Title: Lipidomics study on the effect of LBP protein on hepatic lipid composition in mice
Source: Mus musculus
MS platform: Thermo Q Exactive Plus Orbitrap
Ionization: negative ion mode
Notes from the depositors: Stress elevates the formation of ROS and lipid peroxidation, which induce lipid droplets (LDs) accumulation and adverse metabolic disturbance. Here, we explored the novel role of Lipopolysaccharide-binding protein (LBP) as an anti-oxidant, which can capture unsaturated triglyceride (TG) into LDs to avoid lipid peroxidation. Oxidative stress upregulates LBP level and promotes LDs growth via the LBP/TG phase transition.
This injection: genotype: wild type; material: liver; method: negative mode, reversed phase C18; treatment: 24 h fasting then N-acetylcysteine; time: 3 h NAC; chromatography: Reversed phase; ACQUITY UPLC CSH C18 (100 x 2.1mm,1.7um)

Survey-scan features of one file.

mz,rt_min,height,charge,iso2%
964.3939,18.90,5.9e4,-,-
339.1999,18.99,5.5e4,-,-
201.8016,19.04,3.6e5,-,-
239.7600,19.04,5.9e4,-,-
253.8266,19.07,6.4e4,-,-
379.2684,19.14,7.7e4,-,-
216.0061,19.14,7.2e4,-,-
299.9189,19.18,4.0e5,-,-
259.8158,19.18,3.8e5,-,-
346.8819,19.18,1.8e5,1,-
289.8903,19.18,5.1e4,-,-
297.8690,19.20,7.2e5,-,-
221.9023,19.20,6.3e4,-,-
214.9997,19.20,6.1e4,-,-
256.8217,19.30,7.0e4,-,-
325.1843,19.30,5.6e4,-,-
255.8220,19.32,9.2e5,-,-
299.8659,19.32,7.2e5,-,-
301.8629,19.32,2.5e5,-,-
266.1513,19.32,9.6e4,-,-
401.9242,19.32,7.0e4,-,-
243.7549,19.34,6.6e4,-,-
261.8127,19.34,6.3e4,-,-
219.8450,19.46,3.2e5,-,-
261.8923,19.46,1.3e5,-,-
539.7869,19.46,8.8e4,1,-
258.8187,19.46,7.4e4,1,-
298.8688,19.46,5.7e4,-,-
221.8420,19.48,2.2e5,-,-
263.8893,19.48,9.4e4,-,-
325.2172,19.48,9.0e4,-,-
300.8658,19.48,5.3e4,-,-
553.8393,19.55,1.1e5,-,-
407.1687,19.58,5.1e4,-,-
399.9272,19.74,9.1e4,-,-
359.8762,19.76,9.4e4,-,-
850.5607,19.88,5.0e5,1,26
802.5609,19.88,3.9e5,1,-
826.5611,19.88,3.1e5,1,-
766.5401,19.88,2.5e5,1,16
878.5921,19.88,2.4e5,1,-
830.5919,19.88,2.3e5,1,30
804.5758,19.88,2.0e5,1,-
692.6204,19.88,1.6e5,1,-
854.5921,19.88,1.6e5,1,-
778.5608,19.88,1.1e5,-,-
885.5501,19.88,1.0e5,1,-
210.8484,19.88,1.0e5,-,-
209.8493,19.88,9.8e4,-,-
694.6347,19.88,9.7e4,-,-
205.8392,19.88,9.5e4,-,-
857.6764,19.88,8.9e4,-,-
207.8363,19.88,8.3e4,-,-
208.8483,19.88,7.8e4,-,-
666.6049,19.88,7.7e4,-,-
582.5106,19.88,7.6e4,-,-
742.5393,19.88,6.4e4,-,-
536.1526,19.88,5.1e4,-,-
214.8512,19.90,5.4e4,-,-
212.8494,20.02,1.3e5,-,-
307.8978,20.04,7.1e4,-,-
299.0020,20.14,5.6e4,-,-
206.8503,20.18,6.8e4,-,-
357.8786,20.30,1.8e5,-,-
554.8406,20.30,8.4e4,1,-
316.9091,20.30,8.1e4,-,-
535.7929,20.30,6.4e4,-,-
208.0645,20.33,4.9e5,-,-
384.8966,20.33,6.0e4,-,-
282.9177,20.35,6.0e4,-,-
276.0521,20.37,7.6e4,-,-
425.8652,20.37,6.9e4,-,-
294.9501,20.40,1.7e5,1,-
493.8527,20.40,7.6e4,-,-
203.9405,20.42,9.1e4,-,-
367.9064,20.44,4.6e5,1,-
201.9403,20.44,1.2e5,-,-
238.9316,20.44,6.9e4,-,-
374.9064,20.44,5.7e4,-,-
204.9399,20.47,2.2e5,-,-
503.8814,20.47,1.9e5,1,-
202.9392,20.47,1.4e5,-,-
206.9420,20.47,8.4e4,-,-
222.8777,20.47,7.3e4,-,-
236.9300,20.47,7.3e4,-,-
200.9396,20.47,6.4e4,-,-
220.8769,20.47,5.4e4,-,-
435.8939,20.49,2.3e5,1,-
387.1145,20.49,1.4e5,1,-
334.9725,20.49,6.6e4,2,-
1124.3764,20.51,1.1e5,1,81
1122.3782,20.51,8.1e4,1,-
306.9190,20.51,7.9e4,-,-
442.8939,20.51,7.5e4,-,-
646.8570,20.54,6.7e4,-,-
571.8692,20.56,1.1e5,-,-
510.8813,20.61,9.0e4,-,-
578.8696,20.61,8.6e4,-,-
714.8442,20.61,5.9e4,-,-
810.5295,20.61,5.7e4,1,-
316.9477,20.63,8.5e5,1,2
520.9101,20.63,7.5e5,1,4
452.9228,20.63,7.5e5,1,4
248.9607,20.63,7.1e5,1,-
588.8983,20.63,7.0e5,-,-
384.9353,20.63,6.7e5,1,3
656.8858,20.63,4.4e5,-,-
724.8730,20.63,3.3e5,1,5
792.8607,20.63,2.4e5,-,-
860.8482,20.63,1.5e5,-,-
468.8966,20.63,1.2e5,-,-
834.5285,20.63,8.0e4,1,-
412.8521,20.65,1.0e5,1,-
639.8568,20.65,9.6e4,1,-
707.8442,20.65,8.1e4,1,-
775.8316,20.65,5.6e4,-,-
394.8906,20.68,3.6e5,1,-
462.8783,20.68,1.1e5,-,-
530.8657,20.68,9.4e4,-,-
598.8543,20.68,8.2e4,-,-
363.8758,20.68,7.9e4,-,-
666.8418,20.68,6.9e4,-,-
734.8289,20.68,6.6e4,-,-
326.9032,20.70,1.7e5,-,-
258.9157,20.70,9.2e4,-,-
224.8031,20.70,6.3e4,-,-
996.8253,20.72,5.1e4,-,-
352.8535,20.75,1.5e5,-,-
808.8348,20.75,1.0e5,1,-
928.8365,20.75,8.6e4,-,-
876.8224,20.75,7.6e4,1,-
439.8882,20.75,6.9e4,-,-
332.9217,20.75,5.2e4,-,-
536.8840,20.77,1.5e5,-,-
400.9091,20.77,7.1e4,-,-
604.8725,20.80,1.6e5,-,-
672.8597,20.80,1.5e5,-,-
740.8471,20.80,1.3e5,-,-
589.9013,20.80,6.7e4,1,-
206.9722,20.84,7.3e5,-,-
850.5611,20.84,6.9e5,1,-
469.7809,20.84,6.2e5,-,-
420.8410,20.84,3.5e5,-,-
233.9301,20.84,2.6e5,-,-
348.8590,20.84,2.5e5,-,-
247.9827,20.84,2.3e5,-,-
204.9399,20.84,1.9e5,-,-
416.8466,20.84,1.6e5,-,-
222.8778,20.84,1.3e5,-,-
371.9009,20.84,9.9e4,-,-
202.9391,20.84,9.8e4,-,-
221.0244,20.84,9.6e4,-,-
876.5753,20.84,9.4e4,-,-
396.8910,20.84,6.9e4,-,-
650.8681,20.94,5.5e4,-,-
778.5610,20.96,1.2e5,1,12
362.9408,20.96,9.6e4,-,-
857.6756,20.96,5.6e4,-,-
802.5611,20.98,5.3e5,1,-
826.5612,20.98,3.1e5,1,-
804.5759,20.98,3.0e5,1,19
878.5922,20.98,2.5e5,1,-
790.5397,20.98,2.4e5,1,27
830.5923,20.98,2.3e5,-,-
854.5923,20.98,2.0e5,1,20
762.5082,20.98,1.5e5,-,-
692.6203,20.98,1.5e5,1,-
852.5729,20.98,1.5e5,1,-
767.5430,20.98,8.3e4,1,-
610.5420,20.98,7.9e4,-,-
832.6045,20.98,7.8e4,-,-
226.9659,20.98,6.7e4,-,-
582.5108,20.98,6.1e4,1,-
694.6354,20.98,6.0e4,1,-
747.5670,20.98,5.4e4,-,-
666.6049,20.98,5.0e4,1,-
582.8809,21.03,7.2e4,-,-
766.5398,21.08,1.7e5,-,-
540.3307,21.08,7.5e4,1,-
763.5113,21.08,7.3e4,-,-
788.5215,21.08,5.7e4,-,-
742.5399,21.08,5.4e4,-,-
885.5503,21.10,1.2e5,1,-
831.5959,21.10,1.0e5,-,-
